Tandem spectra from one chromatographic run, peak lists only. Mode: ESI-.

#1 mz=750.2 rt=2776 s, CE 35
strong (>30%): 654.2 691.8 704.0 704.8 717.8 730.1 741.8
medium (5-30%): 660.6 685.8 694.2 706.0 713.7 731.6

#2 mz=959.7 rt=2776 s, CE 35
strong (>30%): 572.2 902.6 913.9 936.6 943.6

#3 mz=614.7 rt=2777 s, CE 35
strong (>30%): 466.0 569.0 571.3 596.8
medium (5-30%): 524.3 528.6 529.7 546.3 547.0 550.9 556.7 560.2 578.5 614.8

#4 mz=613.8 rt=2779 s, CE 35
strong (>30%): 567.8
medium (5-30%): 341.3 374.4 382.2 457.6 517.9 528.1 550.0 558.9 570.1 591.5 594.7 595.6 596.9

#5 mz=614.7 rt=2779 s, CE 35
strong (>30%): 333.3 569.1 588.3 596.2 597.0 606.4
medium (5-30%): 422.9 510.4 529.0 567.9 583.4 592.5 593.2 614.8

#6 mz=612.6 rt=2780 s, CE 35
strong (>30%): 356.2 521.9 544.8 565.9 569.8 576.2 590.5 596.7
medium (5-30%): 222.0 474.5 482.1 566.8 593.9 594.6

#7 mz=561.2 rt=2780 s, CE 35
strong (>30%): 291.1 465.4 514.6 524.6 542.8 543.5
medium (5-30%): 415.0 493.0 515.2

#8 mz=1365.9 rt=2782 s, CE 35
strong (>30%): 1205.9 1346.1 1366.3

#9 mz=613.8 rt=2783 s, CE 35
strong (>30%): 496.5 567.0 567.8 584.7 595.3 601.3
medium (5-30%): 225.2 437.2 469.1 523.1 570.3 591.5 596.1 599.2

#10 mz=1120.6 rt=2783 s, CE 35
strong (>30%): 1060.0 1086.3 1120.6

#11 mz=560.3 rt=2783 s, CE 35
strong (>30%): 495.8 514.1 514.9 516.3 527.9 541.9 551.1
medium (5-30%): 310.1 509.9 539.0 540.4 543.1 553.1 558.2

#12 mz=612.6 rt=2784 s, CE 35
strong (>30%): 537.8 566.2 567.1 569.6 594.8 603.7
medium (5-30%): 343.4 435.9 532.1 536.0 558.9 565.4 589.6 592.9

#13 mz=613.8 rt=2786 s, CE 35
strong (>30%): 521.5 567.0 589.1 594.1 595.6 597.6 604.9
medium (5-30%): 320.6 340.3 460.3 569.2 571.8 584.4 606.7

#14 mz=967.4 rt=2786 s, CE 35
strong (>30%): 807.1 890.5 921.7 949.5

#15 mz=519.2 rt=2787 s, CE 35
strong (>30%): 473.2 500.7
medium (5-30%): 351.5 371.3 372.9 411.8 419.3 423.1 474.0 497.4 509.9
weak (<5%): 389.3 474.8

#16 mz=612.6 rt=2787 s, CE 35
strong (>30%): 558.1 564.0 594.4 595.0 603.2 604.0
medium (5-30%): 383.4 497.3 505.9 521.8 523.3 526.9 544.0 564.8

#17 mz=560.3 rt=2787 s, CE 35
strong (>30%): 493.0 497.0 512.8 514.0 524.0 541.8 551.1 553.9
medium (5-30%): 495.9 498.7 514.9 519.2 545.2 550.0

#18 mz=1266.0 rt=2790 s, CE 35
strong (>30%): 1105.9
medium (5-30%): 905.9 1255.9
weak (<5%): 848.6 1246.6

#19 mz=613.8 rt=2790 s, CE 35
strong (>30%): 396.1 500.4 513.1 514.6 518.3 570.0 570.8 578.1 583.2 590.5 595.2 596.6
medium (5-30%): 552.9 568.8

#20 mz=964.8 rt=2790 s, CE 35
strong (>30%): 824.9 842.5 920.7 946.4

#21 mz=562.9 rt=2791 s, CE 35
strong (>30%): 317.4 395.4 502.3 517.1 517.8 544.9
medium (5-30%): 473.1 487.3 490.0 498.9 504.4 516.2 543.9 562.6

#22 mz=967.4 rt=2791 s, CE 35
strong (>30%): 807.2 902.5
medium (5-30%): 920.9 930.9 937.0 944.3 946.7 948.8 967.5

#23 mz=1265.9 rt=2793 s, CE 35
strong (>30%): 1105.9
medium (5-30%): 1006.0

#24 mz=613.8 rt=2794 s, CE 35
strong (>30%): 486.5 567.3 568.3 570.1 584.3 595.9
medium (5-30%): 411.3 421.3 538.8 541.0 564.4 592.4 598.7 613.8

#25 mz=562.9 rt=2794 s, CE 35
strong (>30%): 472.7 516.7 519.4 544.9 553.1
medium (5-30%): 362.1 415.4 457.0 475.3 500.5 518.7 531.8 547.1 553.8

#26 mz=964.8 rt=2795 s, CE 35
strong (>30%): 942.8 946.6 957.6
medium (5-30%): 855.5

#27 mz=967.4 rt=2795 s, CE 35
strong (>30%): 806.9 898.2 921.1 923.6
medium (5-30%): 805.8 907.1 948.5

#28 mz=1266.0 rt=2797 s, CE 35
strong (>30%): 1106.0
medium (5-30%): 1006.1 1073.4 1219.3

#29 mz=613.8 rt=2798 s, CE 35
strong (>30%): 467.8 532.1 566.5 567.4 568.4 587.7 590.8 605.1
medium (5-30%): 521.4 523.7 525.0 525.8 544.4 552.0

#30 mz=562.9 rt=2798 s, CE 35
strong (>30%): 308.7 499.4 507.7 516.1 531.5 537.4 539.4 554.5
medium (5-30%): 241.1 343.2 474.8 475.8 489.4 540.8

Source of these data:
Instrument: LTQ-FT (Thermo Fisher Scientific)
Run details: a blank or control run
Project: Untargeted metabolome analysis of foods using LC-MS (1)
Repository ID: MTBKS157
